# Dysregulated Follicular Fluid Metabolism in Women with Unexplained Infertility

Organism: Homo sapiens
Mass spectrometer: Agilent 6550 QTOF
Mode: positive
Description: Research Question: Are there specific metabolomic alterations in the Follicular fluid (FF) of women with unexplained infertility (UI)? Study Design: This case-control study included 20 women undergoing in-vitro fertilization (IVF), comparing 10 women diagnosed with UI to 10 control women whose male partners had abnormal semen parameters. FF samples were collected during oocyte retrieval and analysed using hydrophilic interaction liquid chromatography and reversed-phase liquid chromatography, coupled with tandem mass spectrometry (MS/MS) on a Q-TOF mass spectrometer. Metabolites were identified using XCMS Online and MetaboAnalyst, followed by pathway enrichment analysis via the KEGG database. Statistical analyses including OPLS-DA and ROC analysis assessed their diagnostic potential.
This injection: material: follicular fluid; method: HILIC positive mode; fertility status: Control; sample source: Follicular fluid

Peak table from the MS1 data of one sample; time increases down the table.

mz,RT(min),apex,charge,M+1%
372.2382,8.64,2.0e3,-,-
510.2574,8.64,2.0e3,-,-
324.0740,8.64,1.7e3,-,-
242.0428,8.64,1.5e3,-,-
160.1103,8.71,2.6e3,-,-
439.1728,8.71,2.5e3,-,-
139.0485,8.77,7.9e3,-,-
333.1444,8.77,4.4e3,-,-
283.1632,8.77,4.1e3,-,-
652.6284,8.77,3.9e3,-,-
202.2253,8.77,2.7e3,-,-
233.1616,8.77,1.8e3,-,-
230.2454,8.77,1.6e3,-,-
265.0481,8.77,1.3e3,-,-
366.0837,8.84,9.7e3,-,-
274.2712,8.84,6.4e3,-,-
143.1165,8.84,4.8e3,-,-
331.1429,8.84,2.8e3,-,-
408.1986,8.84,2.0e3,-,-
779.5488,8.84,1.8e3,-,-
168.1109,8.92,2.7e3,-,-
153.0642,8.92,2.6e3,-,-
302.3021,8.92,1.7e3,-,-
145.0964,8.92,1.5e3,-,-
159.1111,8.98,1.1e4,-,-
242.0976,8.98,8.6e3,-,-
119.0592,8.98,2.5e3,-,-
141.1006,8.98,2.4e3,-,-
293.2403,8.98,2.4e3,-,-
169.0949,8.98,2.2e3,-,-
426.2226,9.04,1.1e4,-,-
537.5300,9.04,6.9e3,1,37
278.1201,9.04,5.4e3,-,-
202.1052,9.04,3.2e3,-,-
150.1108,9.04,2.7e3,-,-
369.3801,9.04,2.4e3,-,-
335.1588,9.04,2.3e3,-,-
138.0546,9.04,2.0e3,-,-
308.9811,9.04,1.7e3,-,-
395.1945,9.04,1.6e3,-,-
303.1344,9.04,1.5e3,-,-
340.1081,9.11,3.4e3,-,-
365.2170,9.11,3.4e3,-,-
497.2602,9.11,3.3e3,-,-
365.1901,9.11,2.7e3,-,-
332.2025,9.11,2.6e3,-,-
295.1631,9.11,2.6e3,-,-
495.2616,9.11,2.4e3,-,-
260.1090,9.11,2.3e3,-,-
178.1207,9.11,2.1e3,-,-
296.1259,9.11,1.9e3,-,-
357.1623,9.11,1.5e3,-,-
380.1838,9.18,9.5e3,1,26
256.1266,9.18,9.4e3,-,-
425.2048,9.18,7.4e3,-,-
190.0952,9.18,7.0e3,-,-
422.1006,9.18,6.1e3,-,-
241.0286,9.18,5.4e3,-,-
355.1712,9.18,5.4e3,-,-
565.5607,9.18,4.7e3,1,41
304.1588,9.18,4.7e3,-,-
119.0883,9.18,4.6e3,-,-
306.9739,9.18,4.1e3,-,-
284.9925,9.18,4.0e3,-,-
247.1073,9.18,3.9e3,-,-
360.1560,9.18,3.9e3,-,-
288.1525,9.18,3.6e3,-,-
330.1449,9.18,3.6e3,-,-
114.0534,9.18,2.8e3,-,-
277.1129,9.18,2.8e3,-,-
327.1698,9.18,2.6e3,-,-
344.1272,9.18,2.6e3,-,-
496.2405,9.18,2.4e3,-,-
386.2140,9.18,2.3e3,-,-
136.0596,9.18,2.2e3,-,-
293.1142,9.18,2.1e3,-,-
435.0179,9.18,2.0e3,-,-
290.1186,9.18,1.8e3,-,-
198.1196,9.18,1.5e3,-,-
377.1827,9.18,1.5e3,-,-
401.1813,9.18,1.4e3,-,-
292.1254,9.18,1.4e3,-,-
274.1365,9.24,1.1e4,-,-
366.1661,9.24,9.6e3,-,-
346.1396,9.24,7.8e3,-,-
282.1069,9.24,7.8e3,-,-
276.0988,9.24,6.1e3,-,-
437.2017,9.24,4.2e3,-,-
254.1039,9.24,3.9e3,-,-
640.3638,9.24,3.9e3,-,-
265.0008,9.24,3.6e3,-,-
223.9744,9.24,2.7e3,-,-
417.1744,9.24,2.7e3,-,-
203.0818,9.24,2.7e3,-,-
548.2312,9.24,2.7e3,-,-
220.0627,9.24,2.4e3,-,-
347.1386,9.24,2.1e3,-,-
325.1419,9.24,1.6e3,-,-
208.0589,9.24,1.6e3,-,-
268.1560,9.24,1.5e3,-,-
142.0858,9.24,1.4e3,-,-
349.1563,9.24,1.3e3,-,-
339.0315,9.30,4.1e3,-,-
152.0785,9.30,3.4e3,-,-
114.0641,9.30,2.7e3,-,-
618.3781,9.30,2.6e3,-,-
143.0794,9.30,2.3e3,-,-
307.1282,9.30,1.8e3,-,-
245.1286,9.30,1.5e3,-,-
183.1108,9.30,1.4e3,-,-
168.0739,9.30,1.3e3,-,-
281.0288,9.38,7.6e3,1,20
217.0479,9.38,4.9e3,-,-
423.1062,9.38,4.0e3,-,-
469.1294,9.38,3.4e3,-,-
616.3630,9.38,3.0e3,-,-
471.0885,9.38,2.8e3,-,-
251.0730,9.38,2.7e3,-,-
277.1077,9.38,2.6e3,-,-
276.1414,9.38,2.5e3,-,-
381.0786,9.38,2.3e3,-,-
280.0322,9.38,2.3e3,-,-
663.4475,9.38,2.0e3,1,69
304.0763,9.38,1.7e3,-,-
327.2495,9.38,1.6e3,-,-
269.1152,9.38,1.4e3,-,-
547.3977,9.38,1.2e3,-,-
251.0320,9.44,1.0e4,-,-
164.9274,9.44,8.7e3,-,-
432.1485,9.44,5.1e3,1,30
419.3112,9.44,4.6e3,-,-
120.0796,9.44,3.4e3,-,-
166.0858,9.44,2.8e3,-,-
101.0704,9.44,2.7e3,-,-
188.0697,9.44,2.6e3,-,-
238.9823,9.44,2.5e3,-,-
144.0633,9.44,1.9e3,-,-
326.1204,9.44,1.7e3,-,-
334.1409,9.44,1.6e3,-,-
202.0674,9.44,1.2e3,-,-
417.0080,9.51,3.1e3,-,-
241.1008,9.51,2.0e3,-,-
127.0715,9.51,1.8e3,-,-
253.0296,9.51,1.6e3,-,-
335.0961,9.51,1.6e3,-,-
216.0841,9.51,1.5e3,-,-
176.0721,9.57,1.2e4,-,-
188.0896,9.57,6.1e3,-,-
338.3381,9.57,5.5e3,-,-
170.0591,9.57,4.7e3,-,-
201.0991,9.57,4.0e3,-,-
313.0351,9.57,3.3e3,-,-
363.0907,9.57,3.1e3,-,-
319.0442,9.57,2.9e3,-,-
330.1885,9.57,2.8e3,-,-
220.0795,9.57,2.6e3,-,-
436.1871,9.57,2.3e3,-,-
136.0741,9.57,2.2e3,-,-
168.9757,9.57,2.0e3,-,-
118.0635,9.57,1.9e3,-,-
189.0920,9.57,1.6e3,-,-
337.2110,9.57,1.5e3,-,-
295.0444,9.57,1.2e3,-,-
179.0824,9.64,4.0e3,-,-
246.1315,9.64,3.4e3,-,-
259.1079,9.64,3.0e3,-,-
238.0626,9.64,2.3e3,-,-
267.1336,9.64,1.6e3,-,-
180.9009,9.64,1.6e3,-,-
199.0831,9.64,1.3e3,-,-
453.2403,9.64,1.2e3,-,-
296.1296,9.71,3.5e3,-,-
134.9681,9.71,3.2e3,-,-
244.1174,9.71,1.9e3,-,-
189.0597,9.71,1.6e3,-,-
182.0802,9.71,1.4e3,-,-
349.2109,9.71,1.4e3,-,-
418.1539,9.71,1.2e3,-,-
482.4001,9.71,1.1e3,-,-
142.9997,9.78,3.9e3,-,-
333.0758,9.78,2.8e3,-,-
405.0983,9.78,2.6e3,-,-
462.1035,9.78,2.6e3,-,-
393.1170,9.78,2.0e3,-,-
431.1520,9.78,1.5e3,-,-
274.8269,9.78,1.5e3,-,-
353.2626,9.78,1.4e3,-,-
424.2518,9.78,1.4e3,-,-
347.1401,9.78,1.3e3,-,-
190.9293,9.78,1.3e3,-,-
219.0255,9.78,1.0e3,-,-
454.1176,9.83,1.0e4,-,-
203.0508,9.83,7.7e3,-,-
463.1004,9.83,5.4e3,1,26
457.1144,9.83,4.1e3,-,-
305.0653,9.83,4.0e3,-,-
263.0171,9.83,2.3e3,-,-
328.1237,9.83,2.1e3,-,-
129.9922,9.83,2.1e3,-,-
187.0259,9.83,1.8e3,-,-
